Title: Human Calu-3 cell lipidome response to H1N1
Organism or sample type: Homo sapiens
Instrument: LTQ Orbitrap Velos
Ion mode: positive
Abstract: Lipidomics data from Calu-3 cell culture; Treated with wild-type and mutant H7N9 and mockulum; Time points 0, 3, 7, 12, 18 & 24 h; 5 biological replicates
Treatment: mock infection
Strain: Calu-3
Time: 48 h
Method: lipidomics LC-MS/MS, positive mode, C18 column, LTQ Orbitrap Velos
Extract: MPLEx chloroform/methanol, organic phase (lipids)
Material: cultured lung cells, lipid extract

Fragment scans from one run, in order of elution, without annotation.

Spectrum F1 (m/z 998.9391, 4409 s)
M/Z	410.4418	601.9117	604.3892	630.6962	631.5144	649.6790	650.4987	671.6815	695.8760	717.6619	725.6694	746.5801	885.0186	911.1011	933.8679	938.3718	938.9821	963.0132	966.4489	980.1664	981.0878	982.0173
Rel. Int.	1155	1865	1347	2028	2735	2978	1891	3101	1117	1283	2855	1192	1697	1330	1123	1275	2811	1627	1310	9184	9999	7993

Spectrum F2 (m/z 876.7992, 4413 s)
M/Z	513.9643	528.6189	578.4092	603.9152	607.1292	623.5894	625.5934	653.3203	668.5145	766.4840	818.0704	818.9899	819.8754	836.0902	840.1996	846.9078	852.0551	853.9606	860.0912	860.9805	861.9742
Rel. Int.	895	4511	7073	2316	3245	1276	3776	2686	7137	2768	5968	7938	3984	4070	3438	834	5436	9999	3918	3055	1870

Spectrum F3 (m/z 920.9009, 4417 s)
M/Z	388.3750	551.8024	625.4755	709.3979	720.0782	809.8918	836.9800	860.0427	862.9185	879.6940	903.5695	905.0878	913.1552
Rel. Int.	3869	1608	1050	2329	2509	9999	3964	1364	2830	2086	2220	6584	3552

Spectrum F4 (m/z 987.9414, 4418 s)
M/Z	408.3528	527.4302	603.6333	604.8845	606.7836	659.6548	662.6054	687.6624	688.8664	875.6375	914.0898	925.0194	927.8086	929.1698	943.9114	944.9252	948.3944	951.1536	966.2423	970.0000	970.6439	986.1658
Rel. Int.	1560	1730	6043	9489	1718	4072	2194	9999	7638	1472	2400	2590	1934	5443	2816	2577	3869	3001	3497	7192	8068	3100

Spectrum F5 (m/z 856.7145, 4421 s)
M/Z	184.0583	410.3769	581.7829	593.3248	601.7274	758.0586	783.2446	812.8217	825.9603	828.2334	838.7842	839.7787
Rel. Int.	9999	1572	913	1265	1412	1073	2320	1980	3035	3604	1480	2687

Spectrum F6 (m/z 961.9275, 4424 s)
M/Z	292.2760	521.5397	545.5312	634.6595	657.9104	661.6238	662.9233	679.6511	688.7924	689.8108	760.7229	874.0231	905.0143	922.1609	924.0876	926.9098	934.0874	937.6809	943.6622	946.3983	948.8141	952.0592
Rel. Int.	3818	4349	6534	9999	5441	4866	4298	4041	7575	5612	4856	5506	5619	3777	5599	9766	5222	6369	5157	5962	8129	4143

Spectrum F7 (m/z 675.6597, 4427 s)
M/Z	205.2082	211.1775	233.1951	247.2414	275.1930	281.2644	289.3500	307.2468	309.3288	363.4248	364.4248	373.4194	377.4106	391.4238	393.4831	394.3069	395.4360	547.3425	601.6513	653.8424	657.7651	658.8906
Rel. Int.	2530	3454	2290	2409	1332	3676	3053	2709	1683	2629	1303	6504	1491	9317	9999	1895	1569	1733	2429	1863	3272	3846

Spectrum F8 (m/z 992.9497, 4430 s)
M/Z	577.5564	578.5668	579.6334	605.6462	606.6180	607.5902	663.7334	664.7614	665.7532	690.7009	691.7331	692.7632	693.7534	709.6187	717.8923	718.7518	719.7533	720.7732	974.7677	975.9957
Rel. Int.	3527	9999	5401	1220	3622	2927	919	1327	1384	2448	5283	8856	9160	405	1881	5190	6858	474	802	2314

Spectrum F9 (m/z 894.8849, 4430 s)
M/Z	167.8766	184.0728	250.7955	271.8575	387.3389	393.9410	395.1861	465.4268	638.0192	714.5734	736.8100	752.1747	814.9833
Rel. Int.	414	9999	415	509	437	451	439	464	464	418	486	468	443

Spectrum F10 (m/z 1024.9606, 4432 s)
M/Z	388.0215	577.6508	613.7097	626.7411	627.7576	628.7080	641.6036	647.6360	675.7755	739.8093	740.9722	741.7943	742.7976	766.7930	912.9600	944.8126	964.8293	965.6930	967.9155	1006.3373	1007.9246	1009.0149
Rel. Int.	520	729	514	735	492	631	522	636	1597	673	1305	2026	550	515	436	457	3196	513	600	1645	9999	451

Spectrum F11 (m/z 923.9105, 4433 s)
M/Z	313.3801	567.6582	568.7687	585.6049	591.8257	593.7614	611.6014	613.5471	653.8060	688.8546	731.1519	817.0750	852.8293	863.5698	866.0597	879.4563	880.3584	888.1685	893.7588	905.2990	905.9727	906.8502
Rel. Int.	2449	2182	4548	4465	8357	2205	2275	2376	2508	2745	2384	5814	3905	2538	2717	2775	2655	4805	2689	9999	7994	3291

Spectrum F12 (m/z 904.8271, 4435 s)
M/Z	577.6508	589.8500	603.6217	604.5620	605.7699	623.3387	631.6565	647.9669	648.9883	792.8760	844.4463	845.7678	867.9440	886.6394	887.9008
Rel. Int.	5829	421	2705	1861	9999	586	2051	731	1855	684	474	2247	641	876	3408

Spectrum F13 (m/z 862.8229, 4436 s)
M/Z	389.3800	550.7689	552.5486	561.8034	563.5235	575.6113	577.7413	589.5677	591.6370	605.6362	606.5304	655.7253	692.4641	743.4020	758.9830	761.4546	786.7983	802.7556	844.2487	844.9741	845.8291	854.8928
Rel. Int.	1270	1198	2189	1890	9999	1385	5138	6290	2862	1357	1423	1555	1676	1736	1639	1376	1178	2660	5556	8733	9311	1646

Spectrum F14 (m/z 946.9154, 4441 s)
M/Z	311.3365	497.8164	645.7751	647.8499	650.0331	663.7956	672.0010	673.5369	687.5428	689.7255	701.8860	765.8831	807.0464	872.8990	887.0839	887.7024	895.7429	910.1077	911.4113	914.6656	928.9347	929.8694
Rel. Int.	2088	1665	2193	2822	1771	1851	1693	2154	2569	1694	1714	2411	1793	2662	1678	3520	2207	1882	4358	1695	7955	9999

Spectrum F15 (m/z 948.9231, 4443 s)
M/Z	297.2138	609.8749	629.5957	666.6155	682.3927	696.6294	699.2999	723.6206	788.9436	834.9069	847.8600	888.7672	903.3811	904.0809	911.1320	911.9430	913.1984	916.2419	929.8394	930.9814	931.8273	947.1545
Rel. Int.	943	1126	1834	911	876	1023	848	923	1902	1265	3294	1166	2517	1943	1514	1172	1504	1072	4287	9999	2322	1421

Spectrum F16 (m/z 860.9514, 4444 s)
M/Z	95.0856	109.1011	184.0728	185.0759	186.0771
Rel. Int.	400	683	9999	1246	1308

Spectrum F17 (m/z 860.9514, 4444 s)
M/Z	341.7759	526.2653	575.3558	587.4669	595.5958	604.4973	608.3016	609.6085	660.4608	662.6771	772.2803	777.4696	800.6232	815.2272	816.6506	817.7800	826.0522	827.2000	828.4305	837.2905	842.7534	843.9470
Rel. Int.	1400	1982	1495	1574	3051	1706	2726	1545	2117	2474	2257	2215	1618	3139	2828	1339	2952	1722	1786	2562	9999	6237

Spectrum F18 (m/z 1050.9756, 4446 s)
M/Z	351.0143	485.6584	499.3262	505.4848	647.7286	684.7316	690.8130	711.1322	714.1564	738.8027	812.8746	868.8340	889.1387	992.4462	1005.0558	1007.1495	1008.1086	1009.1627	1020.0769	1031.5732	1032.9391	1034.2599
Rel. Int.	1109	767	670	927	641	1531	1137	729	535	515	564	571	1123	457	602	1029	1025	1230	977	910	9999	3986

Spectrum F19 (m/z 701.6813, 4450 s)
M/Z	149.1859	163.0388	165.2075	177.1785	193.2229	207.1964	233.1838	247.3100	261.2599	265.2730	289.2938	291.2634	303.3746	307.3477	317.3841	363.4096	391.4527	401.4612	419.4850	433.5296	683.1951	683.8704
Rel. Int.	867	643	632	602	725	691	1109	911	870	653	3009	698	829	4404	900	1073	9999	2669	8041	1113	1509	2249

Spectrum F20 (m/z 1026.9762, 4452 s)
M/Z	577.6670	615.7613	627.4818	647.5077	657.7967	673.8091	677.5337	727.8767	729.7737	740.7612	741.8087	742.8682	871.1531	967.1158	984.2476	985.2701	991.1311	992.1161	997.9846	1008.2594	1009.1172	1010.0470
Rel. Int.	894	500	655	809	689	1529	505	809	497	483	1165	657	455	876	512	492	1850	951	481	1781	3833	9999

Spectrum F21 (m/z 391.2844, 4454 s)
M/Z	148.9807	166.9977	261.0947	279.1409	373.3712
Rel. Int.	7734	1315	2009	9999	584

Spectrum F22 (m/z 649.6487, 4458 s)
M/Z	141.1325	155.1727	165.2030	197.2386	211.2277	225.1065	249.0947	252.9117	257.2230	263.3289	267.2976	281.3172	297.3052	309.3065	375.4487	392.4740	393.4344	506.3338	572.0429	587.4682	631.7244	632.7449
Rel. Int.	1561	2059	1034	1873	4990	2780	1310	1642	1183	1464	4184	9999	2981	1648	6836	1691	4831	959	941	1212	2312	1350

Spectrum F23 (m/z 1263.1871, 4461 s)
M/Z	341.3664	687.6674	773.4664	836.9502	898.3092	939.8180	1091.4170	1176.3788	1185.9277	1202.3413	1204.1263	1205.4062	1206.7292	1209.3976	1218.5856	1228.5507	1231.4430	1234.3391	1238.6525	1246.4197	1247.3215	1248.9591
Rel. Int.	1579	2021	1422	2691	1553	1450	1669	2434	1430	2827	5899	1516	3019	1437	3037	2128	1751	1705	1418	7024	9999	2387

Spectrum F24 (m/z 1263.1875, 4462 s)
M/Z	547.4949	548.5403	613.6454	667.9657	697.6591	817.9968	856.5786	915.3562	940.1112	1020.9573	1201.3807	1203.1934	1206.1309	1214.9321	1216.5845	1218.8046	1220.6346	1227.1998	1228.2192	1234.1963	1245.2986	1246.2288
Rel. Int.	1143	1443	1879	1322	1414	4498	1302	1239	1947	1154	1370	2424	1320	2982	2714	1470	1591	1215	1100	1171	9999	5895

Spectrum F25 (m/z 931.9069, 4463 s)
M/Z	493.5356	563.6481	603.6682	604.6257	605.9991	619.7747	631.6248	632.6965	647.8018	649.6816	663.8584	675.7335	689.8547	869.6569	871.8925	873.0439	895.9342	897.1432	901.3157	913.5015	914.1307	915.0867
Rel. Int.	596	3195	2934	2350	995	622	3269	3108	636	4226	1091	9999	550	579	1277	705	873	636	1341	844	1742	2993

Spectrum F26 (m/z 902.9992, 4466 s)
M/Z	575.6307	577.6803	601.5693	603.5907	605.6872	884.8252	885.9398
Rel. Int.	417	443	601	9999	456	595	2990

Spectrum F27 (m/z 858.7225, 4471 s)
M/Z	184.0155	185.1286	186.1177	603.4543	756.6234	798.9131	822.4255	840.5853	841.6191
Rel. Int.	9999	1688	1370	448	547	563	655	3378	1643

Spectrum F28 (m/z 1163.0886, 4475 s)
M/Z	329.2596	504.5370	864.0442	889.9911	896.9652	980.9329	988.7068	1004.5701	1033.1244	1091.8220	1108.3549	1111.9967	1113.1617	1115.0776	1117.6405	1118.5935	1123.7439	1128.4829	1131.6412	1144.4076	1145.2849	1146.4261
Rel. Int.	1764	2629	1233	6288	1404	1690	1281	1650	1387	2558	1704	2813	1978	3797	1298	1698	1372	1115	2418	3071	9999	2573

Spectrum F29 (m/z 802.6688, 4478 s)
M/Z	183.9952	784.3427
Rel. Int.	9999	518

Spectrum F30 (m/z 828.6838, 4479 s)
M/Z	184.0040	588.5435	810.8798	811.5706
Rel. Int.	9999	454	749	445

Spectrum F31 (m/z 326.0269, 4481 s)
M/Z	233.2492	265.1037	265.9952	266.9899	307.2374	308.1186
Rel. Int.	570	496	9999	4226	915	1164

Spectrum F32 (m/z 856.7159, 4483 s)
M/Z	184.0014
Rel. Int.	9999

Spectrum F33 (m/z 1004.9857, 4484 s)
M/Z	574.6290	576.5009	592.6159	593.7358	620.6536	648.6284	649.7875	675.7769	676.8539	677.7511	703.5956	704.8978	705.8038	730.8840	731.8054	934.0559	960.6979	966.5179	970.1666	986.9468	988.0197	989.0211
Rel. Int.	493	677	855	970	1525	754	695	828	1423	615	572	1492	2207	2390	4084	589	460	520	1210	1985	9999	723

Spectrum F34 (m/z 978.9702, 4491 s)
M/Z	564.6736	565.7650	574.5851	575.6154	592.5659	663.8752	673.2045	677.1727	677.7976	678.8666	679.7925	691.7450	704.9187	705.8300	918.8835	919.8629	923.0013	943.2023	951.8276	960.6096	961.3258	962.0974
Rel. Int.	1383	2223	3498	1618	1836	1048	1258	1492	2029	2951	2905	1855	2508	8822	3205	1818	1020	1408	1139	7638	3243	9999

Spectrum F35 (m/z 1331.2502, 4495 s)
M/Z	489.0948	503.4417	575.7889	681.8317	687.6887	724.8678	772.6136	996.8534	1081.0558	1090.2509	1144.4885	1235.6085	1243.2303	1250.8043	1269.8484	1273.4199	1286.8885	1287.8374	1306.0774	1312.5430	1313.8000	1314.4233
Rel. Int.	3219	2021	2055	1530	2687	3987	4065	2597	2840	2777	3296	2809	2820	2746	1632	8812	4792	3497	2662	3242	9999	5545

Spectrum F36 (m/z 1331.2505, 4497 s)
M/Z	340.2621	449.3547	508.8173	617.8019	817.9598	878.9785	942.9198	968.1500	1007.1228	1024.0912	1055.9761	1088.1920	1092.2861	1105.3337	1123.6794	1234.4136	1273.1121	1277.4905	1298.3947	1314.4495	1315.5326	1316.4214
Rel. Int.	588	529	795	655	537	817	724	521	579	691	665	557	591	499	610	657	797	510	597	1401	2846	9999

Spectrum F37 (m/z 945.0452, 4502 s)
M/Z	339.7037	603.4385	645.7244	658.4531	661.1910	761.6979	763.8132	860.2769	863.4218	867.7222	881.2030	883.0153	884.9562	885.7458	901.9202	902.8649	909.3169	910.1005	911.3141	926.6217	927.5742	928.1775
Rel. Int.	1295	1237	2393	1027	1229	1285	1139	925	1267	918	1250	1776	2285	3455	1588	990	958	2706	1427	9999	8445	9071

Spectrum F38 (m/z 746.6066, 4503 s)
M/Z	184.0051	547.4106	605.6527	688.1793	688.9783	703.6444	710.0781	727.8584	728.8356	729.6798
Rel. Int.	9999	1021	1123	523	428	537	506	803	1075	1022

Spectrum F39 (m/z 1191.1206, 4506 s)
M/Z	309.3183	702.6467	784.8411	873.0621	889.9825	948.2607	1013.1373	1049.2899	1098.5486	1114.1523	1115.5752	1118.1443	1132.2665	1136.5470	1145.4169	1149.5851	1151.5021	1153.3254	1161.5731	1172.4200	1173.3704	1174.5531
Rel. Int.	915	1290	1707	1831	3211	1061	2300	3922	968	1958	1750	3335	2472	2285	2808	980	2242	2035	1938	1489	9999	4263

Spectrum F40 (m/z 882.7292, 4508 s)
M/Z	184.0251	592.6939	599.6539	600.6131	616.6205	625.5618	626.6135	770.9065	822.6672	823.8037	864.8997	866.4851
Rel. Int.	9999	420	1756	1619	469	1053	1004	652	556	571	2410	524

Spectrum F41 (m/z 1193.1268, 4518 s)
M/Z	394.4101	519.4900	656.4083	718.5548	809.3431	862.3500	892.1068	910.0304	923.9301	933.7631	1000.8281	1105.9480	1132.8776	1139.2102	1147.2554	1156.4026	1158.2854	1159.4614	1161.3033	1163.6898	1175.3512	1176.6331
Rel. Int.	981	1335	652	706	551	1076	1890	1102	1033	445	445	853	992	1350	1763	1071	1003	771	874	1349	9999	771

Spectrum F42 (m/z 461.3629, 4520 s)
M/Z	141.0967	149.1129	154.9409	261.3029	289.2419	303.1849	307.1981	321.3014	335.3723	341.4016	363.2918	367.3211	401.2273	403.2434	404.1402	405.0137	419.3297	425.2622	439.8631	443.3041	444.3066	452.3690
Rel. Int.	3010	697	1972	594	3800	3415	1390	2686	879	658	566	589	3063	2243	657	751	994	2157	668	9999	1956	1340

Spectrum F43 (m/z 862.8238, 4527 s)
M/Z	489.5280	537.6154	563.6080	575.4713	577.6367	589.6173	591.7981	603.8406	706.4860	750.8972	758.9636	760.7853	802.7645	804.9546	818.4424	824.0636	826.1398	828.2532	831.1012	841.5942	844.7350	845.7712
Rel. Int.	2162	2870	3419	2712	3185	4175	4188	2720	1938	2548	2084	3547	4178	2422	2483	3308	2366	2636	1838	2283	9999	4858

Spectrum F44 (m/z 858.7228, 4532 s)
M/Z	183.9809	185.0322	840.6227	841.6364
Rel. Int.	9999	2185	1286	2184

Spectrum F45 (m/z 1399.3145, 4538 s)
M/Z	451.5059	475.4382	546.8492	560.7064	583.6090	629.7960	748.8083	1083.1898	1089.1306	1090.1290	1144.2239	1147.8723	1149.4158	1163.2140	1165.0502	1226.2336	1301.3877	1341.4868	1342.5566	1345.5635	1382.1501	1383.4933
Rel. Int.	516	472	599	1080	501	487	496	684	644	526	442	558	434	426	487	779	505	1088	526	481	971	9999

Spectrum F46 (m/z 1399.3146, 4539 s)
M/Z	611.4504	806.5236	869.2871	882.0718	885.9495	917.7930	935.9974	953.8772	1027.9739	1145.0608	1216.2382	1218.3895	1273.4801	1311.4498	1326.3357	1340.3011	1343.5212	1363.1504	1376.4182	1380.7911	1381.4283	1382.4983
Rel. Int.	1511	2596	1168	2173	834	1701	936	1715	1321	1012	1297	755	1498	1895	2246	3210	2112	1201	1715	2724	3107	9999

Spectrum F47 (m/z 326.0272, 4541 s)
M/Z	222.9934	223.9779	224.9785	266.0055	266.9890
Rel. Int.	481	1382	9203	3532	9999

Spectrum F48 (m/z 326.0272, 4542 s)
M/Z	233.2068	265.0728	265.9881	267.0148	307.2173	308.1978	309.2794
Rel. Int.	449	842	9999	3850	1080	770	536

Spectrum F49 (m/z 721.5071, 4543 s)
M/Z	184.0070	185.0589	321.2092	559.0681	595.5925	611.3663	628.3634	641.4799	647.7019	649.7745	661.4319	665.8433	676.6156	684.8929	686.2308	691.0701	697.1783	699.8640	702.8193	703.5717	704.3942	712.1377
Rel. Int.	9999	1237	856	687	2060	698	1130	556	899	565	2521	702	648	618	849	1781	566	714	2034	5174	2555	1849

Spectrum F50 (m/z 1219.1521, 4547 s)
M/Z	330.9396	476.3759	530.1373	572.4376	638.6203	671.6514	817.3256	819.7001	830.8843	833.5300	900.8395	918.0957	946.2234	1045.9189	1063.9757	1144.4158	1172.4904	1176.6744	1188.1013	1190.7238	1194.5876	1201.3333
Rel. Int.	1089	1587	1394	941	1215	1532	1167	2109	1599	1737	2274	9999	914	1007	1421	3433	1280	1481	755	1955	1681	1600

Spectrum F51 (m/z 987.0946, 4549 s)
M/Z	299.2095	309.2974	389.9575	575.6619	577.7584	603.6300	605.5813	631.5538	659.6326	663.4329	687.7691	713.8767	715.7383	927.3832	950.3458	951.9258	968.6646	969.2904	970.1073	970.8110	971.9381	987.0824
Rel. Int.	541	679	619	1415	718	4560	476	878	838	618	9999	917	676	869	936	1235	3088	2754	8676	1134	478	7065

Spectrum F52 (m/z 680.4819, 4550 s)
M/Z	173.1673	263.2621	373.3384	411.2670	423.2211	455.4236	510.4752	520.8948	562.3211	570.2503	578.4460	601.8925	603.4862	619.7639	624.4417	634.7693	644.3680	648.3937	653.3723	662.2986	663.3969	671.9147
Rel. Int.	456	629	471	1120	760	510	557	766	682	864	693	518	502	1586	4183	497	1610	580	516	9999	3493	1935

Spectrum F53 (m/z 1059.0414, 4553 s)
M/Z	566.6172	662.7250	806.6360	829.7906	835.1614	836.4613	847.1337	855.2228	873.5634	878.0449	914.8146	947.0485	1004.9982	1014.3806	1015.4127	1022.7631	1023.4900	1024.5687	1038.6619	1040.5756	1041.2880	1041.9215
Rel. Int.	2289	2812	6877	6103	6126	3502	5539	3725	2267	3469	6023	9999	7384	8445	1946	3072	2723	2589	2852	3187	7065	4192

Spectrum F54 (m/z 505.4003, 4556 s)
M/Z	281.2790	319.1636	325.2579	332.2902	361.3763	370.1248	410.9337	428.2769	429.9340	443.3683	445.2812	446.2061	447.4247	459.4562	462.3806	463.2899	477.4927	487.4844	488.4397	489.2566	496.1891	496.9878
Rel. Int.	603	528	545	555	500	489	596	858	837	696	2595	821	1737	496	976	816	546	9999	5339	800	862	3323

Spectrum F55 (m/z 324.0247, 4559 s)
M/Z	263.9868	265.0398	282.1590	306.2733	307.2789
Rel. Int.	9999	4887	568	2885	598

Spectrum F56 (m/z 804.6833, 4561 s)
M/Z	183.9692	185.0802	591.4186	786.7738	787.6857
Rel. Int.	9999	499	578	771	479

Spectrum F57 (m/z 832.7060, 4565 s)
M/Z	184.0329	185.1136	186.1005	355.1949	802.6392	814.2635	815.1467	823.8043
Rel. Int.	9999	1832	555	890	550	881	671	638

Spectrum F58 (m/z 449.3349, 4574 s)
M/Z	135.1536	141.0583	142.1480	290.1320	291.2111	322.3278	347.0020	363.2839	364.8222	375.2626	389.1970	390.0823	391.1918	393.3253	403.3633	408.0898	413.3842	414.2695	430.7874	431.4869	432.4170	433.1975
Rel. Int.	670	1721	807	1800	2674	618	760	678	616	618	2929	817	1905	1015	703	619	1144	778	797	9999	1755	1125

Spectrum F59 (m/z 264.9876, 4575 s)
M/Z	221.9924	222.9764	223.9780	224.9786	241.9873	247.9719	264.9866
Rel. Int.	889	9999	5058	2019	430	412	5654

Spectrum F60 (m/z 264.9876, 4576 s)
M/Z	149.1441	163.1178	189.1597	195.1903	201.0941	203.1742	205.0162	209.0211	219.1628	223.1703	229.2322	246.2953	247.1537	248.1639
Rel. Int.	467	473	430	752	674	419	1570	911	1075	1201	918	1587	9999	1498
